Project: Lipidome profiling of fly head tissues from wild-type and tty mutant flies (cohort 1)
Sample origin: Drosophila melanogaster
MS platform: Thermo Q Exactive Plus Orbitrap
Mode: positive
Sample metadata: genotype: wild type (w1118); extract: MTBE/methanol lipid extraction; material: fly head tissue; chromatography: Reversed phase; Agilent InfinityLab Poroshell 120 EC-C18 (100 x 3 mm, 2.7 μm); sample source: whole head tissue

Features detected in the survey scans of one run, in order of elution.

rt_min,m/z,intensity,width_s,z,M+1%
11.96,467.446,7.2e4,8,-,-
11.97,732.553,7.6e4,12,-,-
11.97,802.522,1.1e5,10,-,-
11.97,660.459,7.8e4,11,-,-
11.97,813.531,7.3e4,17,-,-
11.97,884.620,7.0e4,11,-,-
11.98,719.486,3.5e5,12,1,36
11.98,716.531,1.5e5,12,-,-
11.98,588.447,1.4e5,11,1,36
11.98,869.601,9.6e4,11,-,-
11.98,722.420,7.9e4,9,-,-
11.98,878.538,7.4e4,26,-,-
11.98,328.293,7.3e4,12,-,-
11.98,765.547,6.6e4,8,-,-
11.99,611.447,1.1e5,14,-,-
11.99,458.384,1.0e5,14,-,-
11.99,446.384,7.7e4,10,-,-
12.00,383.292,8.5e4,7,-,-
12.02,358.310,2.8e5,16,-,-
12.02,820.453,2.1e5,12,1,50
12.02,769.502,2.0e5,9,-,-
12.02,791.482,1.5e5,10,1,43
12.02,771.500,1.0e5,10,-,-
12.02,376.378,1.0e5,8,-,-
12.02,607.472,9.7e4,11,-,-
12.02,632.428,8.9e4,15,-,-
12.02,720.517,8.9e4,19,-,-
12.02,870.604,6.3e4,10,-,-
12.02,526.483,6.1e4,4,-,-
12.02,473.318,5.9e4,9,-,-
12.03,390.394,3.7e5,7,1,25
12.03,411.383,1.8e5,9,-,-
12.03,327.326,1.5e5,8,1,29
12.03,388.359,1.4e5,8,1,36
12.03,373.273,1.3e5,10,-,-
12.03,576.497,9.5e4,15,-,-
12.03,840.551,8.3e4,4,-,-
12.03,803.937,8.1e4,8,-,-
12.03,597.454,8.0e4,10,-,-
12.03,722.921,7.9e4,8,-,-
